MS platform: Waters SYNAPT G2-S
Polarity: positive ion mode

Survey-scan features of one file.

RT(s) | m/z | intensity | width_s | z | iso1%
330 | 221.154 | 1.6e3 | 16 | - | -
330 | 187.127 | 3.3e2 | 68 | - | -
335 | 245.077 | 2.0e3 | 28 | - | -
335 | 332.001 | 7.8e2 | 36 | - | -
335 | 290.859 | 4.1e2 | 64 | - | -
335 | 207.112 | 3.8e2 | 28 | - | -
338 | 373.147 | 2.0e3 | 20 | - | -
338 | 345.188 | 1.7e3 | 23 | - | -
338 | 167.071 | 1.0e3 | 37 | - | -
338 | 426.147 | 9.7e2 | 25 | - | -
338 | 433.139 | 5.1e2 | 35 | - | -
338 | 249.148 | 5.1e2 | 40 | - | -
343 | 277.106 | 2.0e3 | 32 | - | -
343 | 429.166 | 1.7e3 | 28 | - | -
347 | 415.157 | 1.6e3 | 17 | - | -
347 | 211.133 | 1.5e3 | 91 | - | -
347 | 239.127 | 1.4e3 | 15 | - | -
347 | 313.132 | 9.2e2 | 44 | - | -
350 | 473.197 | 2.0e3 | 15 | - | -
350 | 221.117 | 1.8e3 | 25 | - | -
350 | 149.061 | 1.5e3 | 37 | - | -
350 | 279.093 | 9.1e2 | 52 | - | -
350 | 488.247 | 8.5e2 | 20 | - | -
355 | 122.028 | 3.0e3 | 29 | - | -
355 | 217.159 | 2.7e3 | 29 | - | -
355 | 157.102 | 2.3e3 | 54 | - | -
355 | 155.086 | 1.8e3 | 46 | - | -
355 | 279.120 | 1.5e3 | 20 | - | -
355 | 236.168 | 1.4e3 | 36 | - | -
355 | 109.066 | 1.3e3 | 37 | - | -
355 | 185.097 | 1.2e3 | 34 | - | -
355 | 449.140 | 1.2e3 | 17 | - | -
359 | 165.091 | 3.1e3 | 17 | - | -
359 | 217.123 | 2.6e3 | 20 | - | -
359 | 219.138 | 2.6e3 | 71 | - | -
359 | 123.081 | 2.2e3 | 33 | - | -
359 | 205.122 | 2.2e3 | 70 | - | -
359 | 180.103 | 2.0e3 | 42 | - | -
359 | 183.118 | 1.9e3 | 71 | - | -
359 | 509.273 | 1.7e3 | 32 | - | -
359 | 309.131 | 1.7e3 | 29 | - | -
359 | 205.086 | 1.4e3 | 25 | - | -
359 | 199.112 | 1.1e3 | 61 | - | -
359 | 443.187 | 8.4e2 | 32 | - | -
359 | 147.044 | 7.4e2 | 29 | - | -
363 | 301.074 | 7.7e2 | 138 | - | -
367 | 397.185 | 2.1e3 | 20 | - | -
367 | 251.180 | 1.9e3 | 29 | - | -
367 | 235.095 | 1.5e3 | 29 | - | -
367 | 379.174 | 1.4e3 | 17 | - | -
367 | 227.144 | 1.4e3 | 37 | - | -
367 | 377.195 | 1.4e3 | 75 | - | -
367 | 223.132 | 1.3e3 | 37 | - | -
367 | 152.062 | 1.2e3 | 32 | - | -
367 | 153.069 | 9.9e2 | 29 | - | -
367 | 219.174 | 8.8e2 | 33 | - | -
367 | 209.132 | 8.7e2 | 29 | - | -
367 | 280.159 | 7.0e2 | 20 | - | -
372 | 360.183 | 2.1e3 | 37 | - | -
372 | 497.198 | 1.0e3 | 46 | - | -
372 | 414.269 | 8.6e2 | 106 | - | -
375 | 333.242 | 2.9e3 | 37 | - | -
375 | 396.238 | 2.8e3 | 21 | - | -
375 | 187.149 | 2.8e3 | 66 | - | -
375 | 351.142 | 2.7e3 | 21 | - | -
375 | 381.189 | 2.5e3 | 25 | - | -
375 | 303.157 | 2.4e3 | 53 | - | -
375 | 128.063 | 2.2e3 | 54 | - | -
375 | 177.128 | 1.9e3 | 95 | - | -
375 | 141.070 | 1.7e3 | 58 | - | -
375 | 195.138 | 1.5e3 | 70 | - | -
375 | 179.107 | 1.2e3 | 41 | - | -
375 | 273.149 | 1.1e3 | 36 | - | -
375 | 193.159 | 8.6e2 | 46 | - | -
379 | 461.174 | 2.9e3 | 33 | - | -
379 | 118.066 | 2.5e3 | 75 | - | -
379 | 129.069 | 2.3e3 | 53 | - | -
379 | 137.097 | 2.1e3 | 33 | - | -
379 | 495.217 | 1.4e3 | 25 | - | -
379 | 211.149 | 1.3e3 | 53 | - | -
379 | 197.132 | 1.1e3 | 70 | - | -
384 | 322.201 | 2.8e3 | 34 | - | -
384 | 393.224 | 2.6e3 | 53 | - | -
384 | 325.198 | 1.8e3 | 58 | - | -
384 | 273.185 | 9.3e2 | 61 | - | -
388 | 172.976 | 3.2e3 | 79 | - | -
388 | 351.214 | 3.1e3 | 17 | - | -
388 | 427.193 | 2.7e3 | 41 | - | -
388 | 231.174 | 2.7e3 | 22 | - | -
388 | 479.187 | 2.7e3 | 46 | - | -
388 | 339.178 | 2.5e3 | 54 | - | -
388 | 267.123 | 2.5e3 | 41 | - | -
388 | 399.162 | 2.4e3 | 20 | - | -
388 | 249.185 | 2.2e3 | 49 | - | -
388 | 451.157 | 1.8e3 | 20 | - | -
388 | 291.157 | 1.7e3 | 41 | - | -
388 | 251.164 | 1.6e3 | 70 | - | -
388 | 161.060 | 1.6e3 | 46 | - | -
388 | 425.215 | 1.6e3 | 41 | - | -
388 | 259.131 | 1.6e3 | 82 | - | -
388 | 249.148 | 1.6e3 | 53 | - | -
388 | 557.291 | 1.5e3 | 25 | - | -
388 | 169.123 | 1.5e3 | 25 | - | -
388 | 278.144 | 1.5e3 | 29 | - | -
388 | 333.167 | 1.3e3 | 58 | - | -
388 | 497.234 | 1.3e3 | 33 | - | -
388 | 287.163 | 1.1e3 | 73 | - | -
388 | 499.250 | 9.9e2 | 25 | - | -
392 | 324.216 | 3.0e3 | 17 | - | -
392 | 339.268 | 2.9e3 | 25 | - | -
392 | 411.235 | 2.5e3 | 20 | - | -
392 | 189.128 | 2.3e3 | 61 | - | -
392 | 201.164 | 2.3e3 | 75 | - | -
392 | 233.153 | 2.2e3 | 49 | - | -
392 | 163.112 | 1.8e3 | 37 | - | -
392 | 219.175 | 1.7e3 | 20 | - | -
392 | 531.219 | 1.6e3 | 41 | - | -
392 | 191.143 | 1.6e3 | 53 | - | -
392 | 173.096 | 1.5e3 | 17 | - | -
392 | 349.162 | 1.1e3 | 41 | - | -
392 | 229.159 | 9.7e2 | 58 | - | -
392 | 389.193 | 6.9e2 | 53 | - | -
396 | 247.169 | 2.2e3 | 63 | - | -
396 | 393.190 | 1.7e3 | 20 | - | -
396 | 305.137 | 1.6e3 | 34 | - | -
401 | 429.210 | 2.7e3 | 20 | - | -
401 | 415.230 | 2.4e3 | 16 | - | -
401 | 245.154 | 1.8e3 | 61 | - | -
401 | 551.243 | 9.0e2 | 24 | - | -
404 | 193.122 | 3.1e3 | 24 | - | -
404 | 481.203 | 2.9e3 | 37 | - | -
404 | 213.147 | 2.9e3 | 24 | - | -
404 | 207.175 | 2.8e3 | 29 | - | -
404 | 353.194 | 2.4e3 | 20 | - | -
404 | 407.204 | 2.2e3 | 29 | - | -
404 | 231.138 | 2.0e3 | 49 | - | -
404 | 380.243 | 2.0e3 | 29 | - | -
404 | 539.281 | 1.9e3 | 49 | - | -
404 | 316.157 | 1.7e3 | 20 | - | -
408 | 363.178 | 2.8e3 | 16 | - | -
408 | 175.149 | 2.1e3 | 79 | - | -
408 | 223.132 | 1.8e3 | 29 | - | -
408 | 335.184 | 1.6e3 | 58 | - | -
408 | 375.178 | 1.5e3 | 29 | - | -
408 | 397.308 | 1.4e3 | 37 | - | -
408 | 319.190 | 1.4e3 | 49 | - | -
408 | 261.185 | 1.4e3 | 53 | - | -
408 | 373.199 | 1.4e3 | 37 | - | -
408 | 203.107 | 1.2e3 | 17 | - | -
408 | 317.173 | 1.0e3 | 44 | - | -
408 | 375.214 | 1.0e3 | 36 | - | -
408 | 259.169 | 9.8e2 | 45 | - | -
413 | 395.240 | 2.7e3 | 20 | - | -
413 | 457.179 | 2.5e3 | 29 | - | -
413 | 347.184 | 2.3e3 | 42 | - | -
413 | 309.167 | 2.2e3 | 63 | - | -
413 | 413.305 | 2.1e3 | 20 | - | -
413 | 509.235 | 2.0e3 | 41 | - | -
413 | 351.179 | 2.0e3 | 102 | - | -
413 | 553.262 | 1.9e3 | 32 | - | -
413 | 377.230 | 1.7e3 | 54 | - | -
413 | 307.152 | 1.6e3 | 24 | - | -
413 | 541.294 | 1.3e3 | 25 | - | -
413 | 519.257 | 1.2e3 | 49 | - | -
413 | 271.168 | 1.1e3 | 22 | - | -
413 | 279.092 | 1.1e3 | 29 | - | -
413 | 381.228 | 1.0e3 | 29 | - | -
413 | 304.158 | 8.6e2 | 46 | - | -
413 | 536.250 | 8.3e2 | 32 | - | -
416 | 413.266 | 2.8e3 | 78 | - | -
416 | 455.225 | 2.6e3 | 25 | - | -
416 | 149.133 | 2.3e3 | 42 | - | -
416 | 537.265 | 1.9e3 | 61 | - | -
416 | 421.219 | 1.4e3 | 41 | - | -
416 | 507.222 | 8.2e2 | 40 | - | -
416 | 525.266 | 7.1e2 | 29 | - | -
421 | 305.173 | 3.1e3 | 25 | - | -
421 | 185.133 | 3.0e3 | 22 | - | -
421 | 232.997 | 2.4e3 | 61 | - | -
421 | 227.180 | 1.8e3 | 29 | - | -
421 | 379.211 | 1.7e3 | 58 | - | -
421 | 207.138 | 1.5e3 | 58 | - | -
421 | 283.170 | 1.5e3 | 29 | - | -
421 | 263.201 | 1.4e3 | 49 | - | -
421 | 563.281 | 1.3e3 | 20 | - | -
421 | 265.141 | 1.3e3 | 17 | - | -
421 | 252.159 | 1.2e3 | 46 | - | -
421 | 117.071 | 1.0e3 | 17 | - | -
421 | 229.196 | 9.0e2 | 25 | - | -
425 | 277.216 | 2.8e3 | 17 | - | -
425 | 337.199 | 1.9e3 | 37 | - | -
425 | 435.238 | 1.5e3 | 12 | - | -
425 | 275.124 | 1.5e3 | 37 | - | -
425 | 457.239 | 1.4e3 | 20 | - | -
425 | 453.247 | 1.2e3 | 20 | - | -
425 | 297.185 | 5.6e2 | 24 | - | -
430 | 609.363 | 2.1e3 | 17 | - | -
430 | 631.344 | 2.0e3 | 17 | - | -
430 | 319.226 | 9.6e2 | 20 | - | -
430 | 311.204 | 4.7e2 | 28 | - | -
433 | 267.194 | 2.5e3 | 20 | - | -
433 | 419.241 | 2.3e3 | 17 | - | -
433 | 243.212 | 9.5e2 | 32 | - | -
433 | 527.318 | 7.5e2 | 28 | - | -
433 | 293.211 | 6.8e2 | 36 | - | -
433 | 271.242 | 5.4e2 | 23 | - | -
433 | 463.266 | 3.6e2 | 51 | - | -
437 | 523.287 | 2.1e3 | 28 | - | -
437 | 481.239 | 1.2e3 | 28 | - | -
437 | 279.194 | 1.1e3 | 33 | - | -
437 | 493.241 | 9.8e2 | 17 | - | -
437 | 249.146 | 9.2e2 | 23 | - | -
437 | 491.225 | 5.8e2 | 23 | - | -
437 | 209.153 | 4.0e2 | 32 | - | -
441 | 271.189 | 2.1e3 | 28 | - | -
441 | 495.256 | 1.7e3 | 20 | - | -
441 | 162.113 | 6.8e2 | 28 | - | -
441 | 635.376 | 5.0e2 | 21 | - | -
441 | 481.275 | 4.8e2 | 23 | - | -
441 | 509.270 | 4.6e2 | 25 | - | -
441 | 537.270 | 4.3e2 | 32 | - | -
441 | 110.009 | 2.8e2 | 33 | - | -
445 | 419.203 | 1.4e3 | 21 | - | -
445 | 555.278 | 1.1e3 | 16 | - | -
445 | 583.255 | 5.3e2 | 20 | - | -
445 | 490.246 | 4.7e2 | 20 | - | -
445 | 515.256 | 2.5e2 | 36 | - | -
453 | 397.183 | 1.7e3 | 20 | - | -
453 | 537.302 | 1.7e3 | 12 | - | -
453 | 405.224 | 1.7e3 | 16 | - | -
453 | 245.079 | 1.5e3 | 15 | - | -
453 | 299.124 | 1.4e3 | 28 | - | -
453 | 485.213 | 1.3e3 | 20 | - | -
453 | 497.270 | 9.9e2 | 28 | - | -
453 | 419.165 | 8.8e2 | 13 | - | -
453 | 505.278 | 8.3e2 | 25 | - | -
453 | 231.138 | 4.7e2 | 28 | - | -
453 | 495.292 | 4.4e2 | 25 | - | -
453 | 149.096 | 3.6e2 | 41 | - | -
453 | 178.124 | 3.2e2 | 84 | - | -
453 | 138.980 | 2.9e2 | 59 | - | -
453 | 136.048 | 2.8e2 | 43 | - | -
458 | 343.188 | 5.2e2 | 31 | - | -
458 | 239.091 | 4.7e2 | 32 | - | -
458 | 193.129 | 4.4e2 | 44 | - | -
458 | 102.955 | 4.2e2 | 104 | - | -
458 | 181.072 | 3.7e2 | 56 | - | -
458 | 280.096 | 2.9e2 | 40 | - | -
458 | 407.239 | 2.7e2 | 28 | - | -
461 | 350.254 | 2.1e3 | 28 | 1 | 28
461 | 317.136 | 9.4e2 | 16 | - | -
461 | 403.209 | 6.8e2 | 25 | - | -
461 | 101.958 | 2.2e2 | 24 | - | -
461 | 497.311 | 1.9e2 | 16 | - | -
465 | 447.234 | 1.6e3 | 12 | - | -
465 | 117.960 | 9.2e2 | 137 | - | -
465 | 491.261 | 7.8e2 | 15 | - | -
465 | 372.165 | 3.0e2 | 25 | - | -
469 | 421.221 | 1.4e3 | 24 | - | -
469 | 317.119 | 5.0e2 | 20 | - | -
469 | 507.294 | 3.4e2 | 36 | - | -
469 | 186.185 | 3.4e2 | 28 | - | -
469 | 531.250 | 3.1e2 | 23 | - | -
469 | 335.126 | 2.5e2 | 21 | - | -
473 | 115.965 | 2.2e3 | 173 | - | -
473 | 191.180 | 8.2e2 | 16 | - | -
473 | 259.167 | 5.2e2 | 28 | - | -
473 | 116.973 | 4.4e2 | 31 | - | -
478 | 100.957 | 2.5e3 | 144 | - | -
478 | 141.984 | 1.8e3 | 144 | - | -
478 | 249.183 | 1.0e3 | 36 | - | -
478 | 258.279 | 8.4e2 | 23 | - | -
478 | 135.971 | 2.7e2 | 23 | - | -
478 | 215.889 | 2.5e2 | 63 | - | -
481 | 345.203 | 1.5e3 | 20 | - | -
481 | 112.968 | 4.8e2 | 72 | - | -
481 | 333.204 | 3.2e2 | 39 | - | -
481 | 140.962 | 1.9e2 | 64 | - | -
481 | 100.077 | 1.5e2 | 28 | - | -
486 | 256.300 | 1.7e3 | 12 | - | -
486 | 143.960 | 4.9e2 | 172 | - | -
486 | 261.132 | 3.7e2 | 72 | - | -
486 | 331.189 | 3.6e2 | 16 | - | -
486 | 245.101 | 3.5e2 | 33 | - | -
486 | 275.163 | 2.7e2 | 24 | - | -
486 | 381.227 | 2.6e2 | 36 | - | -
489 | 354.286 | 1.0e3 | 12 | - | -
489 | 175.134 | 7.4e2 | 12 | - | -
489 | 305.209 | 2.8e2 | 64 | - | -
489 | 116.975 | 2.5e2 | 28 | - | -
489 | 221.117 | 2.1e2 | 40 | - | -
493 | 100.511 | 7.4e2 | 84 | - | -
493 | 140.995 | 4.7e2 | 96 | - | -
493 | 251.128 | 1.9e2 | 41 | - | -
493 | 108.069 | 1.9e2 | 31 | - | -
497 | 286.311 | 2.3e3 | 20 | - | -
497 | 271.189 | 1.5e3 | 16 | - | -
497 | 257.227 | 1.2e3 | 15 | - | -
497 | 436.345 | 1.1e3 | 24 | - | -
497 | 429.238 | 4.3e2 | 59 | - | -
497 | 135.927 | 1.7e2 | 31 | - | -
501 | 315.195 | 1.6e3 | 13 | - | -
501 | 321.204 | 5.9e2 | 28 | - | -
501 | 193.133 | 4.1e2 | 23 | - | -
501 | 357.147 | 2.6e2 | 43 | - | -
501 | 303.194 | 2.2e2 | 23 | - | -
505 | 309.182 | 6.7e2 | 24 | - | -
505 | 165.991 | 6.3e2 | 99 | - | -
505 | 156.042 | 5.3e2 | 80 | - | -
505 | 235.132 | 1.7e2 | 35 | - | -
509 | 549.338 | 1.4e3 | 15 | - | -
509 | 461.287 | 1.1e3 | 32 | - | -
509 | 143.982 | 3.5e2 | 104 | - | -
509 | 383.307 | 2.3e2 | 33 | - | -
509 | 104.071 | 1.7e2 | 28 | - | -
514 | 385.178 | 1.5e3 | 28 | 1 | 21
514 | 263.199 | 6.5e2 | 23 | - | -
514 | 317.122 | 5.7e2 | 28 | - | -
514 | 269.207 | 4.8e2 | 56 | - | -
514 | 233.082 | 4.2e2 | 31 | - | -
514 | 243.884 | 2.6e2 | 72 | - | -
514 | 280.096 | 2.0e2 | 15 | - | -
517 | 335.219 | 3.0e3 | 28 | - | -
517 | 430.389 | 2.6e3 | 12 | - | -
517 | 133.064 | 1.4e3 | 136 | - | -
517 | 379.246 | 1.3e3 | 20 | - | -
517 | 105.035 | 4.7e2 | 36 | - | -
517 | 167.987 | 3.7e2 | 48 | - | -
517 | 110.072 | 3.2e2 | 20 | - | -
517 | 125.973 | 1.9e2 | 40 | - | -
517 | 199.095 | 1.9e2 | 28 | - | -
517 | 172.153 | 1.5e2 | 20 | - | -
521 | 503.355 | 2.3e3 | 12 | - | -
521 | 263.237 | 4.2e2 | 40 | - | -
521 | 133.975 | 3.3e2 | 109 | - | -
525 | 279.193 | 1.9e3 | 16 | - | -
525 | 361.234 | 1.6e3 | 16 | - | -
525 | 124.965 | 1.5e3 | 124 | - | -
525 | 571.315 | 1.3e3 | 15 | - | -
525 | 517.335 | 4.8e2 | 28 | - | -
525 | 219.175 | 3.4e2 | 44 | - | -
525 | 441.224 | 3.3e2 | 20 | - | -
525 | 311.197 | 3.1e2 | 28 | - | -
525 | 177.128 | 2.1e2 | 28 | - | -
529 | 683.405 | 3.0e3 | 16 | - | -
529 | 149.024 | 1.6e3 | 20 | - | -
529 | 277.214 | 9.5e2 | 16 | - | -
529 | 749.449 | 7.4e2 | 20 | - | -
529 | 126.961 | 6.6e2 | 112 | - | -
529 | 317.208 | 3.2e2 | 36 | - | -
529 | 215.091 | 2.3e2 | 53 | - | -
533 | 507.300 | 2.5e3 | 16 | - | -
533 | 595.355 | 1.3e3 | 25 | - | -
533 | 273.185 | 4.5e2 | 23 | - | -
533 | 146.980 | 3.3e2 | 44 | - | -
533 | 134.071 | 2.8e2 | 33 | - | -
533 | 401.154 | 2.7e2 | 33 | - | -
533 | 108.083 | 1.7e2 | 32 | - | -
537 | 771.462 | 2.0e3 | 20 | - | -
537 | 771.487 | 1.5e3 | 20 | - | -
537 | 383.184 | 6.0e2 | 23 | - | -
537 | 439.268 | 5.2e2 | 23 | - | -
537 | 221.164 | 2.6e2 | 92 | - | -
542 | 678.481 | 2.3e3 | 20 | - | -
542 | 311.259 | 3.3e2 | 20 | - | -
542 | 227.201 | 3.3e2 | 23 | - | -
542 | 557.094 | 2.9e2 | 129 | - | -
542 | 577.248 | 2.2e2 | 28 | - | -
545 | 550.430 | 1.9e3 | 25 | - | -
545 | 291.230 | 1.4e3 | 36 | - | -
545 | 345.238 | 1.3e3 | 17 | - | -
545 | 321.241 | 8.2e2 | 20 | - | -
545 | 107.061 | 3.1e2 | 68 | - | -
549 | 363.251 | 2.3e3 | 15 | - | -
549 | 350.267 | 1.3e3 | 28 | - | -
549 | 619.437 | 8.0e2 | 35 | - | -
549 | 311.127 | 4.3e2 | 50 | - | -
553 | 309.204 | 1.3e3 | 20 | - | -
553 | 313.235 | 1.1e3 | 40 | - | -
553 | 310.203 | 5.9e2 | 110 | - | -
553 | 415.188 | 5.5e2 | 17 | - | -
553 | 242.248 | 5.1e2 | 21 | - | -
557 | 305.245 | 1.1e3 | 25 | - | -
557 | 443.297 | 1.0e3 | 17 | - | -
557 | 399.273 | 9.1e2 | 25 | - | -
557 | 235.168 | 2.3e2 | 48 | - | -
557 | 177.113 | 1.8e2 | 25 | - | -
562 | 443.334 | 1.5e3 | 28 | - | -
562 | 517.372 | 8.5e2 | 25 | - | -
562 | 156.043 | 8.3e2 | 85 | - | -
562 | 152.023 | 5.9e2 | 146 | - | -
562 | 579.349 | 5.8e2 | 41 | - | -
562 | 413.290 | 5.3e2 | 45 | - | -
562 | 293.208 | 2.4e2 | 41 | - | -
565 | 622.468 | 8.8e2 | 28 | 1 | 47
565 | 216.925 | 5.4e2 | 48 | - | -
565 | 329.209 | 5.3e2 | 28 | - | -
565 | 160.097 | 5.0e2 | 60 | - | -
565 | 407.276 | 4.7e2 | 24 | - | -
565 | 174.090 | 4.2e2 | 89 | - | -
